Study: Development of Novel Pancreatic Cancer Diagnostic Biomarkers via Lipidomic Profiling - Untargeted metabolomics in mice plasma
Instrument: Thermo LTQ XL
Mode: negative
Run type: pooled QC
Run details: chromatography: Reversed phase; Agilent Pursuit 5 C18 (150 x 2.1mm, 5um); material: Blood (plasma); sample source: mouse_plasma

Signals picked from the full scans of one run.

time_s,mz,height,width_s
500,257.2,3.4e4,40
500,656.6,3.3e4,5
500,299.3,3.2e4,32
500,285.2,3.2e4,36
500,115.3,3.1e4,20
500,187.1,3.1e4,8
500,139.0,3.1e4,8
500,157.0,2.9e4,7
500,313.3,2.6e4,8
500,145.1,2.4e4,4
501,229.2,3.3e4,11
501,327.3,2.0e4,8
506,750.5,7.1e4,7
507,103.0,4.3e4,9
507,857.6,2.4e4,6
510,543.5,6.3e4,9
510,856.6,4.3e4,14
513,115.3,4.0e4,40
513,145.9,3.7e4,20
513,609.6,3.7e4,6
513,115.3,3.0e4,4
513,138.0,2.9e4,55
513,77.2,2.7e4,3
515,852.7,4.6e4,6
515,271.2,3.0e4,33
516,229.1,3.3e4,17
517,229.1,3.2e4,34
522,113.0,2.6e5,21
522,157.0,5.8e4,22
522,249.0,4.4e4,18
522,181.0,3.8e4,18
522,139.0,3.6e4,26
522,145.1,3.0e4,23
522,239.1,2.7e4,73
522,187.1,4.0e4,18
526,115.3,3.9e4,2
527,145.9,3.7e4,56
527,844.6,2.9e4,5
527,77.2,2.7e4,21
529,241.1,2.9e4,15
529,155.0,2.7e4,22
530,131.1,2.8e4,16
531,127.0,3.1e4,18
532,199.0,2.9e4,32
532,806.6,2.5e4,5
535,201.1,3.3e4,51
535,159.0,3.1e4,36
538,832.6,7.7e4,13
539,175.0,4.8e4,25
539,103.0,4.1e4,22
539,527.4,3.6e4,7
543,173.0,3.9e5,36
543,111.0,8.0e4,36
543,193.0,4.4e4,23
543,160.9,4.2e4,27
543,153.0,2.9e4,15
543,138.0,2.9e4,12
543,239.1,2.7e4,26
544,219.0,2.5e4,11
547,638.6,3.0e4,6
550,115.3,4.6e4,17
550,855.7,4.2e4,13
553,173.1,5.8e4,74
553,229.1,3.6e4,8
553,145.1,2.6e4,17
558,229.2,3.1e4,3
560,285.2,3.3e4,24
561,257.2,3.8e4,29
561,187.1,3.8e4,24
561,313.3,2.8e4,18
561,157.0,6.0e4,28
561,229.1,3.6e4,11
561,201.1,3.3e4,23
561,127.0,2.7e4,15
569,690.6,7.4e4,10
574,243.2,4.3e4,29
574,271.2,3.6e4,27
576,684.6,1.9e5,11
576,527.4,1.0e5,8
576,828.6,7.6e4,12
579,854.7,1.5e5,12
582,710.6,1.2e5,8
582,145.9,6.1e4,11
582,93.4,4.9e4,12
583,115.3,7.6e4,11
583,77.2,5.4e4,20
583,139.0,7.3e4,40
585,187.1,3.6e4,6
587,271.2,3.9e4,32
587,201.1,3.4e4,31
588,257.2,4.7e4,33
588,229.2,4.6e4,48
588,299.3,4.6e4,36
588,243.2,4.3e4,32
588,285.2,4.3e4,33
589,187.1,4.1e4,6
593,571.5,1.7e5,10
598,113.0,4.6e5,62
598,181.0,1.0e5,46
598,384.9,3.2e4,14
599,155.0,5.6e4,36
600,103.0,4.1e4,28
600,238.9,3.0e4,13
601,316.9,9.0e4,42
605,229.2,3.2e4,15
606,249.0,1.8e5,41
612,187.1,2.8e4,3
615,77.2,2.4e4,3
618,831.7,2.5e4,9
621,857.7,8.3e4,16
621,187.0,4.3e4,25
621,669.6,2.1e4,10
621,171.0,1.8e4,6
621,175.0,1.7e4,5
624,239.1,2.4e4,16
625,842.7,2.3e4,6
625,138.0,2.2e4,16
626,698.6,1.2e5,10
627,77.2,2.7e4,12
627,93.4,2.5e4,13
628,699.6,5.7e4,10
628,641.6,3.9e4,12
632,257.2,3.7e4,15
634,145.9,3.6e4,49
635,201.1,2.9e4,11
636,229.2,3.6e4,6
636,243.2,3.5e4,19
636,187.1,3.2e4,74
636,271.2,3.2e4,17
639,666.6,1.5e5,11
639,285.2,3.3e4,18
639,656.6,2.9e4,7
644,692.6,3.1e5,12
645,682.6,7.0e4,11
658,285.2,3.6e4,60
658,299.3,3.2e4,52
658,313.3,3.2e4,27
658,271.2,3.1e4,36
658,201.1,2.6e4,16
662,306.9,2.9e4,29
681,856.7,4.2e4,11
683,77.2,3.3e4,15
683,93.4,3.1e4,7
684,146.0,4.0e4,29
684,229.1,3.1e4,18
684,712.6,1.5e5,11
688,243.2,3.5e4,64
689,257.2,3.6e4,75
689,229.2,3.5e4,6
692,175.0,2.5e4,3
699,680.6,9.1e4,14
702,681.6,5.2e4,11
705,599.5,3.1e5,9
705,115.3,5.3e4,53
705,146.0,4.5e4,8
705,306.9,4.0e4,51
716,138.0,2.8e4,5
717,229.2,3.5e4,37
717,146.0,2.7e4,13
733,175.0,4.4e4,95
733,105.0,2.7e4,15
733,114.0,2.6e4,4
741,173.0,1.8e5,34
741,250.1,8.8e4,126
741,111.0,6.1e4,63
741,127.0,4.8e4,53
741,241.1,3.7e4,34
741,138.0,2.8e4,5
746,157.0,9.3e4,87
746,187.0,5.8e4,44
746,859.7,3.8e4,6
747,115.3,3.8e4,8
750,145.1,3.0e4,13
761,187.1,3.2e4,11
769,694.6,1.2e5,14
769,684.6,4.0e4,10
770,115.3,3.6e4,78
778,229.2,2.9e4,169
790,299.3,2.4e4,8
800,452.9,2.4e4,5
813,175.0,2.0e4,5
817,313.3,2.7e4,21
830,243.2,2.7e4,121
834,285.2,2.9e4,165
835,175.0,2.0e4,9
838,187.0,2.3e4,4
851,628.6,4.9e4,17
855,627.6,1.2e5,16
855,299.3,2.9e4,83
855,257.2,2.9e4,170
864,173.1,2.9e4,23
868,452.9,3.4e4,13
868,313.3,2.5e4,8
894,271.2,2.7e4,63
906,173.1,3.0e4,51
908,452.9,2.6e4,3
924,452.9,2.3e4,8
931,187.0,2.0e4,11
949,141.0,3.1e4,193
949,285.2,2.3e4,8
